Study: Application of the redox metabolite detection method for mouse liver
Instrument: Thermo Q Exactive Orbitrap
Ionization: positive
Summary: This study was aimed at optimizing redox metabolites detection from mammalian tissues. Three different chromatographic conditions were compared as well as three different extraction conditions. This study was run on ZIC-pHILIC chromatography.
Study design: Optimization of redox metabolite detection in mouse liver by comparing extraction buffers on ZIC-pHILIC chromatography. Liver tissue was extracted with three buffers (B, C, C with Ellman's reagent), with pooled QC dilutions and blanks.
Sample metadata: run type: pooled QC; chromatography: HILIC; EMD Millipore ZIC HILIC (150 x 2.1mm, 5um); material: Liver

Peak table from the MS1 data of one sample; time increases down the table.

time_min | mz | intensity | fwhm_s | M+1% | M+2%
14.07 | 158.118 | 3.1e4 | 39 | - | -
14.07 | 112.076 | 2.3e4 | 20 | - | -
14.10 | 139.018 | 1.8e5 | 20 | - | -
14.10 | 266.079 | 9.3e4 | 23 | - | -
14.10 | 226.086 | 7.1e4 | 26 | - | -
14.10 | 225.052 | 7.1e4 | 26 | - | -
14.10 | 137.104 | 6.5e4 | 19 | - | -
14.10 | 358.201 | 5.8e4 | 17 | - | -
14.10 | 148.110 | 4.7e4 | 15 | - | -
14.10 | 331.016 | 4.4e4 | 29 | - | -
14.10 | 359.164 | 3.8e4 | 16 | - | -
14.10 | 191.128 | 2.7e4 | 63 | - | -
14.10 | 311.035 | 2.6e4 | 15 | - | -
14.10 | 314.147 | 2.5e4 | 20 | - | -
14.10 | 293.174 | 2.4e4 | 11 | - | -
14.12 | 131.090 | 1.4e5 | 22 | - | -
14.12 | 84.081 | 1.1e5 | 24 | - | -
14.12 | 98.984 | 7.3e4 | 16 | - | -
14.12 | 191.103 | 4.8e4 | 20 | - | -
14.12 | 285.069 | 2.5e4 | 12 | - | -
14.12 | 173.165 | 2.4e4 | 29 | - | -
14.15 | 231.069 | 1.5e5 | 25 | - | -
14.15 | 129.102 | 1.2e5 | 21 | - | -
14.15 | 793.495 | 7.8e4 | 9 | - | -
14.15 | 209.075 | 6.5e4 | 25 | - | -
14.15 | 249.067 | 4.1e4 | 24 | - | -
14.15 | 291.024 | 3.6e4 | 24 | - | -
14.15 | 251.135 | 3.5e4 | 26 | - | -
14.15 | 166.108 | 2.7e4 | 33 | - | -
14.15 | 188.129 | 2.7e4 | 25 | - | -
14.15 | 482.405 | 2.6e4 | 41 | - | -
14.15 | 143.082 | 2.4e4 | 9 | - | -
14.15 | 243.063 | 2.2e4 | 20 | - | -
14.15 | 153.132 | 2.2e4 | 11 | - | -
14.17 | 155.127 | 1.3e5 | 20 | - | -
14.17 | 244.097 | 4.4e4 | 17 | - | -
14.17 | 363.046 | 4.3e4 | 24 | - | -
14.17 | 265.045 | 3.6e4 | 27 | - | -
14.17 | 385.028 | 3.2e4 | 12 | - | -
14.17 | 353.147 | 3.1e4 | 12 | - | -
14.17 | 124.041 | 2.1e4 | 76 | - | -
14.22 | 98.984 | 7.1e4 | 30 | - | -
14.22 | 686.200 | 5.1e4 | 11 | - | -
14.22 | 247.178 | 3.7e4 | 26 | - | -
14.22 | 132.102 | 2.4e4 | 14 | - | -
14.22 | 157.086 | 2.4e4 | 26 | - | -
14.22 | 405.300 | 2.3e4 | 36 | - | -
14.25 | 225.196 | 2.4e4 | 25 | - | -
14.28 | 178.131 | 2.8e4 | 61 | - | -
14.28 | 111.117 | 2.2e4 | 20 | - | -
14.28 | 252.159 | 2.2e4 | 8 | - | -
14.28 | 118.065 | 2.2e4 | 29 | - | -
14.30 | 268.163 | 3.6e4 | 23 | - | -
14.30 | 186.912 | 3.2e4 | 91 | - | -
14.30 | 183.138 | 2.5e4 | 26 | - | -
14.30 | 156.102 | 2.3e4 | 60 | - | -
14.30 | 147.077 | 2.3e4 | 36 | - | -
14.33 | 705.222 | 3.6e4 | 20 | - | -
14.33 | 438.379 | 2.5e4 | 53 | - | -
14.35 | 116.053 | 2.6e4 | 193 | - | -
14.35 | 140.959 | 2.2e4 | 42 | - | -
14.38 | 151.075 | 2.4e4 | 59 | - | -
14.38 | 116.002 | 2.2e4 | 11 | - | -
14.43 | 835.311 | 4.0e4 | 18 | - | -
14.43 | 760.219 | 2.9e4 | 101 | - | -
14.43 | 195.138 | 2.8e4 | 44 | - | -
14.48 | 218.186 | 3.6e4 | 93 | - | -
14.48 | 218.896 | 2.8e4 | 161 | - | -
14.48 | 195.975 | 2.3e4 | 23 | - | -
14.50 | 933.285 | 3.6e4 | 33 | - | -
14.50 | 238.898 | 2.7e4 | 47 | - | -
14.50 | 448.290 | 2.2e4 | 27 | - | -
14.53 | 139.018 | 1.7e5 | 15 | - | -
14.53 | 244.933 | 2.6e4 | 121 | - | -
14.53 | 166.086 | 2.4e4 | 35 | - | -
14.53 | 322.295 | 2.3e4 | 187 | - | -
14.53 | 159.100 | 2.3e4 | 12 | - | -
14.53 | 881.437 | 2.3e4 | 14 | - | -
14.55 | 255.097 | 1.0e5 | 39 | - | -
14.55 | 933.170 | 6.2e4 | 6 | - | -
14.55 | 835.363 | 4.4e4 | 11 | - | -
14.55 | 180.045 | 3.8e4 | 154 | - | -
14.55 | 934.700 | 3.6e4 | 12 | - | -
14.55 | 933.463 | 3.2e4 | 23 | - | -
14.55 | 124.059 | 3.0e4 | 99 | - | -
14.55 | 204.088 | 2.4e4 | 14 | - | -
14.55 | 220.133 | 2.3e4 | 23 | - | -
14.58 | 933.348 | 6.1e4 | 24 | - | -
14.58 | 173.165 | 2.3e4 | 32 | - | -
14.58 | 180.102 | 2.2e4 | 27 | - | -
14.58 | 316.188 | 2.2e4 | 20 | - | -
14.60 | 137.096 | 2.3e4 | 11 | - | -
14.63 | 252.159 | 2.3e4 | 23 | - | -
14.65 | 346.031 | 2.3e4 | 12 | - | -
14.65 | 165.091 | 2.3e4 | 12 | - | -
14.70 | 122.096 | 2.4e4 | 23 | - | -
14.73 | 212.165 | 2.3e4 | 103 | - | -
14.73 | 445.120 | 2.3e4 | 15 | - | -
14.73 | 239.932 | 2.1e4 | 68 | - | -
14.75 | 139.018 | 1.7e5 | 6 | - | -
14.75 | 197.009 | 3.0e4 | 272 | - | -
14.75 | 193.159 | 2.7e4 | 44 | - | -
14.75 | 572.488 | 2.7e4 | 98 | - | -
14.75 | 240.143 | 2.3e4 | 38 | - | -
14.75 | 476.394 | 2.2e4 | 35 | - | -
14.78 | 236.897 | 4.6e4 | 119 | - | -
14.80 | 184.124 | 3.5e4 | 24 | - | -
14.80 | 177.112 | 3.2e4 | 336 | - | -
14.80 | 314.147 | 2.9e4 | 23 | - | -
14.80 | 136.076 | 2.6e4 | 207 | - | -
14.80 | 449.367 | 2.5e4 | 41 | - | -
14.80 | 482.405 | 2.2e4 | 21 | - | -
14.80 | 333.334 | 2.2e4 | 15 | - | -
14.83 | 139.018 | 1.7e5 | 20 | - | -
14.83 | 125.038 | 2.8e4 | 71 | - | -
14.83 | 304.937 | 2.5e4 | 139 | - | -
14.83 | 172.141 | 2.2e4 | 36 | - | -
14.85 | 218.984 | 2.9e4 | 57 | - | -
14.88 | 199.133 | 2.4e4 | 20 | - | -
14.88 | 227.201 | 2.3e4 | 95 | - | -
14.90 | 274.910 | 3.1e4 | 65 | - | -
14.90 | 164.136 | 2.6e4 | 81 | - | -
14.93 | 98.984 | 5.9e4 | 17 | - | -
14.93 | 435.300 | 2.4e4 | 14 | - | -
14.93 | 526.431 | 2.2e4 | 18 | - | -
14.95 | 162.113 | 2.0e5 | 17 | - | -
14.95 | 364.121 | 2.0e5 | 6 | - | -
14.95 | 204.123 | 1.4e5 | 23 | - | -
14.95 | 130.050 | 9.9e4 | 8 | - | -
14.95 | 309.129 | 9.2e4 | 6 | - | -
14.95 | 208.118 | 7.3e4 | 9 | - | -
14.95 | 147.077 | 6.6e4 | 15 | - | -
14.95 | 323.145 | 6.0e4 | 8 | - | -
14.95 | 137.046 | 4.7e4 | 36 | - | -
14.95 | 348.070 | 4.5e4 | 17 | - | -
14.95 | 150.092 | 2.7e4 | 77 | - | -
14.95 | 164.107 | 2.4e4 | 50 | - | -
15.00 | 464.144 | 3.1e4 | 103 | - | -
15.00 | 230.175 | 2.7e4 | 27 | - | -
15.00 | 210.170 | 2.4e4 | 24 | - | -
15.03 | 213.185 | 2.7e4 | 70 | - | -
15.05 | 188.129 | 2.5e4 | 53 | - | -
15.05 | 260.912 | 2.3e4 | 148 | - | -
15.08 | 132.077 | 7.3e4 | 14 | - | -
15.08 | 104.107 | 5.7e4 | 14 | - | -
15.08 | 221.111 | 5.1e4 | 47 | - | -
15.08 | 380.241 | 3.0e4 | 129 | - | -
15.08 | 111.055 | 2.5e4 | 41 | - | -
15.08 | 151.075 | 2.4e4 | 26 | - | -
15.08 | 344.034 | 2.3e4 | 29 | - | -
15.08 | 90.055 | 2.3e4 | 41 | - | -
15.08 | 215.164 | 2.2e4 | 39 | - | -
15.10 | 74.098 | 3.2e4 | 18 | - | -
15.10 | 82.014 | 3.2e4 | 184 | - | -
15.10 | 252.163 | 3.1e4 | 17 | - | -
15.10 | 141.139 | 2.4e4 | 14 | - | -
15.10 | 136.112 | 2.2e4 | 66 | - | -
15.13 | 98.984 | 7.1e4 | 8 | - | -
15.13 | 189.149 | 2.6e4 | 97 | - | -
15.13 | 175.133 | 2.5e4 | 21 | - | -
15.13 | 159.100 | 2.5e4 | 112 | - | -
15.16 | 438.379 | 2.4e4 | 38 | - | -
15.18 | 187.097 | 2.3e4 | 36 | - | -
15.18 | 234.134 | 2.2e4 | 33 | - | -
15.21 | 137.096 | 2.4e4 | 71 | - | -
15.21 | 118.065 | 2.2e4 | 68 | - | -
15.23 | 122.097 | 3.2e4 | 210 | - | -
15.26 | 125.107 | 2.4e4 | 38 | - | -
15.28 | 125.038 | 2.7e4 | 17 | - | -
15.28 | 221.074 | 2.3e4 | 23 | - | -
15.28 | 223.169 | 2.2e4 | 15 | - | -
15.31 | 157.086 | 3.0e4 | 193 | - | -
15.31 | 116.002 | 2.4e4 | 84 | - | -
15.31 | 314.147 | 2.3e4 | 27 | - | -
15.33 | 146.081 | 2.1e4 | 47 | - | -
15.36 | 235.154 | 3.2e4 | 91 | - | -
15.36 | 124.059 | 2.9e4 | 166 | - | -
15.36 | 152.071 | 2.3e4 | 29 | - | -
15.36 | 664.462 | 2.3e4 | 21 | - | -
15.38 | 189.135 | 6.0e4 | 21 | - | -
15.48 | 139.018 | 1.7e5 | 15 | - | -
15.48 | 268.893 | 5.7e4 | 186 | - | -
15.48 | 148.025 | 2.2e4 | 45 | - | -
15.51 | 183.138 | 2.8e4 | 66 | - | -
15.51 | 448.290 | 2.6e4 | 163 | - | -
15.51 | 173.165 | 2.4e4 | 56 | - | -
15.53 | 196.091 | 2.6e4 | 104 | - | -
15.58 | 261.121 | 2.3e4 | 14 | - | -
15.61 | 98.984 | 6.8e4 | 29 | - | -
15.61 | 127.075 | 3.4e4 | 63 | - | -
15.61 | 465.377 | 2.4e4 | 63 | - | -
15.61 | 252.159 | 2.2e4 | 32 | - | -
15.63 | 488.358 | 3.4e4 | 102 | - | -
15.63 | 268.104 | 3.1e4 | 38 | - | -
15.63 | 125.038 | 2.5e4 | 9 | - | -
15.63 | 175.133 | 2.3e4 | 20 | - | -
15.66 | 158.986 | 3.5e4 | 271 | - | -
15.66 | 195.975 | 2.6e4 | 101 | - | -
15.66 | 215.164 | 2.2e4 | 57 | - | -
15.66 | 141.139 | 2.2e4 | 18 | - | -
15.68 | 136.950 | 1.2e5 | 418 | - | -
15.68 | 130.933 | 3.8e4 | 259 | - | -
15.68 | 686.200 | 2.4e4 | 80 | - | -
15.73 | 327.116 | 2.2e4 | 20 | - | -
15.73 | 238.180 | 2.2e4 | 60 | - | -
15.78 | 96.957 | 6.9e4 | 399 | - | -
15.78 | 308.886 | 4.2e4 | 118 | - | -
15.78 | 124.097 | 2.3e4 | 29 | - | -
15.81 | 212.986 | 2.6e4 | 154 | - | -
15.86 | 125.038 | 3.3e4 | 11 | - | -
15.86 | 221.138 | 2.8e4 | 175 | - | -
15.86 | 164.107 | 2.1e4 | 54 | - | -
15.88 | 98.984 | 7.2e4 | 14 | - | -
15.88 | 88.112 | 2.4e4 | 97 | - | -
15.93 | 125.038 | 2.5e4 | 26 | - | -
15.93 | 218.984 | 2.4e4 | 38 | - | -
15.96 | 557.246 | 2.5e4 | 119 | - | -
15.98 | 405.300 | 2.6e4 | 192 | - | -
15.98 | 153.132 | 2.5e4 | 12 | - | -
15.98 | 164.136 | 2.4e4 | 39 | - | -
15.98 | 199.133 | 2.3e4 | 56 | - | -
16.01 | 210.170 | 2.4e4 | 45 | - | -
16.06 | 200.165 | 3.3e4 | 455 | - | -
16.06 | 100.024 | 2.5e4 | 124 | - | -
16.06 | 133.101 | 2.4e4 | 107 | - | -
16.09 | 98.984 | 6.3e4 | 8 | - | -
16.09 | 120.102 | 4.0e4 | 166 | - | -
16.09 | 196.091 | 2.7e4 | 60 | - | -
16.09 | 624.235 | 2.5e4 | 112 | - | -
16.09 | 170.925 | 2.5e4 | 57 | - | -
16.09 | 203.223 | 2.2e4 | 21 | - | -
16.09 | 182.024 | 2.2e4 | 98 | - | -
16.11 | 139.018 | 1.9e5 | 50 | - | -
16.11 | 664.462 | 2.6e4 | 30 | - | -
16.11 | 350.326 | 2.4e4 | 89 | - | -
16.11 | 111.055 | 2.3e4 | 30 | - | -
16.11 | 452.880 | 2.3e4 | 27 | - | -
16.11 | 223.169 | 2.2e4 | 53 | - | -
16.11 | 89.071 | 2.1e4 | 18 | - | -
16.14 | 415.211 | 2.3e4 | 18 | - | -
16.14 | 137.096 | 2.2e4 | 35 | - | -
16.16 | 116.017 | 2.5e4 | 140 | - | -
16.19 | 551.218 | 3.0e4 | 173 | - | -
16.21 | 342.139 | 2.1e5 | 6 | - | -
16.21 | 162.113 | 1.4e5 | 8 | - | -
16.21 | 204.123 | 1.2e5 | 14 | - | -
16.21 | 364.121 | 1.0e5 | 8 | - | -
16.21 | 319.150 | 8.2e4 | 6 | - | -
16.21 | 258.110 | 7.4e4 | 6 | - | -
16.21 | 208.118 | 6.7e4 | 8 | - | -
16.21 | 305.134 | 6.5e4 | 8 | - | -
16.21 | 327.116 | 6.1e4 | 5 | - | -
16.21 | 98.984 | 5.9e4 | 8 | - | -
16.21 | 505.070 | 5.5e4 | 15 | - | -
16.21 | 323.145 | 5.2e4 | 11 | - | -
16.21 | 147.077 | 4.8e4 | 26 | - | -
16.21 | 309.129 | 4.7e4 | 23 | - | -
16.21 | 348.070 | 4.4e4 | 12 | - | -
16.21 | 173.092 | 3.5e4 | 9 | - | -
16.21 | 232.154 | 2.2e4 | 18 | - | -
16.24 | 240.142 | 2.8e4 | 264 | - | -
16.24 | 250.051 | 2.7e4 | 29 | - | -
16.24 | 180.102 | 2.7e4 | 48 | - | -
16.26 | 211.952 | 2.5e4 | 131 | - | -
16.29 | 141.066 | 2.5e4 | 59 | - | -
16.29 | 526.431 | 2.2e4 | 29 | - | -
16.34 | 340.267 | 4.3e4 | 258 | - | -
16.34 | 238.180 | 2.6e4 | 20 | - | -
16.34 | 535.265 | 2.3e4 | 30 | - | -
16.34 | 176.989 | 2.2e4 | 42 | - | -
16.36 | 251.070 | 2.7e4 | 205 | - | -
16.39 | 187.097 | 2.2e4 | 69 | - | -
16.41 | 120.972 | 4.2e4 | 299 | - | -
16.41 | 125.038 | 2.4e4 | 20 | - | -
16.41 | 170.926 | 2.3e4 | 29 | - | -
16.44 | 223.064 | 2.3e4 | 14 | - | -
16.44 | 418.893 | 2.2e4 | 69 | - | -
16.46 | 220.133 | 2.4e4 | 94 | - | -
16.46 | 214.180 | 2.2e4 | 68 | - | -
16.49 | 326.146 | 2.4e4 | 20 | - | -
16.51 | 139.018 | 1.8e5 | 21 | - | -
16.51 | 98.984 | 6.4e4 | 11 | - | -
16.51 | 126.091 | 2.9e4 | 155 | - | -
16.64 | 163.112 | 2.7e4 | 98 | - | -
16.69 | 211.952 | 2.7e4 | 15 | - | -
16.69 | 380.241 | 2.4e4 | 24 | - | -
16.71 | 378.874 | 2.9e4 | 110 | - | -
16.71 | 180.964 | 2.5e4 | 51 | - | -
16.71 | 526.431 | 2.2e4 | 18 | - | -
16.76 | 440.943 | 3.0e4 | 20 | - | -
16.76 | 344.034 | 2.2e4 | 80 | - | -
16.76 | 118.065 | 2.1e4 | 41 | - | -
16.79 | 150.092 | 2.3e4 | 195 | - | -
16.81 | 139.018 | 1.6e5 | 8 | - | -
16.81 | 319.150 | 2.5e4 | 27 | - | -
16.81 | 304.937 | 2.4e4 | 42 | - | -
16.89 | 147.077 | 2.5e4 | 38 | - | -
16.97 | 139.018 | 1.5e5 | 9 | - | -
16.97 | 400.883 | 2.4e4 | 11 | - | -
17.02 | 244.191 | 2.8e4 | 183 | - | -
17.04 | 100.024 | 2.2e4 | 77 | - | -
17.07 | 200.173 | 2.2e4 | 9 | - | -
17.09 | 221.017 | 3.7e4 | 189 | - | -
17.09 | 445.120 | 2.5e4 | 175 | - | -
17.09 | 580.322 | 2.3e4 | 92 | - | -
17.09 | 182.024 | 2.2e4 | 36 | - | -
17.12 | 179.092 | 2.4e4 | 26 | - | -
17.14 | 139.018 | 1.6e5 | 30 | - | -
17.14 | 334.873 | 2.6e4 | 71 | - | -
17.17 | 256.984 | 3.9e4 | 53 | - | -
17.17 | 453.903 | 2.6e4 | 35 | - | -
17.19 | 339.264 | 1.8e5 | 281 | - | -
17.19 | 212.986 | 2.3e4 | 29 | - | -
17.22 | 98.984 | 6.8e4 | 26 | - | -
17.22 | 238.180 | 2.3e4 | 69 | - | -
17.24 | 257.968 | 5.5e4 | 196 | - | -
17.24 | 197.117 | 2.9e4 | 78 | - | -
17.29 | 452.881 | 2.6e4 | 125 | - | -
17.32 | 116.002 | 2.7e4 | 65 | - | -
17.34 | 178.123 | 3.1e4 | 386 | - | -
17.34 | 211.952 | 2.7e4 | 60 | - | -
17.37 | 280.983 | 4.5e4 | 152 | - | -
17.37 | 438.841 | 2.4e4 | 167 | - | -
17.39 | 173.154 | 3.5e4 | 283 | - | -
17.39 | 125.038 | 2.6e4 | 14 | - | -
17.42 | 352.921 | 3.0e4 | 167 | - | -
17.44 | 117.102 | 2.8e4 | 328 | - | -
17.44 | 319.150 | 2.5e4 | 12 | - | -
17.47 | 111.092 | 1.9e5 | 6 | - | -
17.47 | 113.107 | 1.9e5 | 6 | - | -
17.47 | 150.113 | 1.3e5 | 6 | - | -
17.47 | 125.107 | 1.3e5 | 6 | - | -
17.47 | 403.305 | 1.0e5 | 6 | - | -
17.47 | 162.113 | 9.8e4 | 8 | - | -
17.47 | 532.385 | 9.4e4 | 6 | - | -
17.47 | 488.358 | 9.2e4 | 8 | - | -
17.47 | 322.295 | 8.1e4 | 9 | - | -
17.47 | 620.436 | 7.8e4 | 8 | - | -
17.47 | 221.111 | 7.7e4 | 6 | - | -
17.47 | 148.061 | 7.7e4 | 9 | - | -
17.47 | 212.165 | 7.6e4 | 6 | - | -
17.47 | 438.379 | 7.4e4 | 6 | - | -
17.47 | 464.373 | 7.4e4 | 8 | - | -
17.47 | 170.118 | 7.3e4 | 6 | - | -
17.47 | 576.410 | 7.3e4 | 9 | - | -
17.47 | 210.197 | 7.3e4 | 9 | - | -
17.47 | 482.405 | 7.1e4 | 8 | - | -
17.47 | 127.050 | 7.1e4 | 14 | - | -
17.47 | 256.175 | 7.0e4 | 5 | - | -
17.47 | 98.984 | 6.9e4 | 24 | - | -
17.47 | 128.071 | 6.9e4 | 15 | - | -
17.47 | 407.269 | 6.5e4 | 9 | - | -
17.47 | 350.326 | 6.4e4 | 9 | - | -
17.47 | 444.332 | 6.4e4 | 8 | - | -
17.47 | 225.196 | 6.4e4 | 9 | - | -
17.47 | 664.463 | 6.0e4 | 6 | - | -
17.47 | 394.353 | 5.9e4 | 11 | - | -
17.47 | 526.431 | 5.7e4 | 8 | - | -
17.47 | 230.175 | 5.3e4 | 11 | - | -
17.47 | 141.066 | 5.0e4 | 11 | - | -
17.47 | 131.163 | 5.0e4 | 9 | - | -
17.47 | 164.128 | 4.9e4 | 9 | - | -
17.47 | 147.077 | 4.7e4 | 12 | - | -
17.47 | 132.102 | 4.5e4 | 12 | - | -
17.47 | 492.405 | 4.5e4 | 6 | - | -
17.47 | 185.092 | 4.4e4 | 8 | - | -
17.47 | 327.078 | 4.4e4 | 15 | - | -
17.47 | 708.489 | 4.4e4 | 8 | - | -
17.47 | 91.054 | 4.3e4 | 18 | - | -
17.47 | 132.077 | 4.3e4 | 9 | - | -
17.47 | 116.053 | 4.0e4 | 17 | - | -
17.47 | 308.279 | 4.0e4 | 9 | - | -
17.47 | 251.047 | 3.9e4 | 45 | - | -
17.47 | 106.086 | 3.9e4 | 71 | - | -
17.47 | 145.134 | 3.7e4 | 24 | - | -
17.47 | 146.081 | 3.7e4 | 41 | - | -
17.47 | 174.113 | 3.4e4 | 62 | - | -
17.47 | 166.086 | 3.3e4 | 53 | - | -
17.47 | 152.071 | 3.2e4 | 98 | - | -
17.47 | 196.126 | 3.1e4 | 9 | - | -
17.47 | 188.129 | 3.1e4 | 21 | - | -
17.47 | 172.141 | 3.1e4 | 50 | - | -
17.47 | 171.102 | 3.1e4 | 9 | - | -
17.47 | 258.110 | 3.0e4 | 8 | - | -
17.47 | 151.076 | 3.0e4 | 27 | - | -
17.47 | 90.055 | 2.9e4 | 20 | - | -
17.47 | 218.139 | 2.9e4 | 8 | - | -
17.47 | 184.133 | 2.9e4 | 18 | - | -
17.47 | 124.076 | 2.9e4 | 145 | - | -
17.47 | 72.081 | 2.8e4 | 47 | - | -
17.47 | 182.165 | 2.7e4 | 65 | - | -
17.47 | 208.133 | 2.7e4 | 23 | - | -
17.47 | 222.113 | 2.7e4 | 41 | - | -
17.47 | 195.138 | 2.7e4 | 145 | - | -
17.47 | 380.241 | 2.5e4 | 39 | - | -
17.47 | 213.149 | 2.4e4 | 8 | - | -
17.47 | 348.070 | 2.3e4 | 20 | - | -
17.47 | 202.144 | 2.3e4 | 26 | - | -
17.47 | 234.134 | 2.3e4 | 26 | - | -
17.49 | 156.102 | 3.0e4 | 35 | - | -
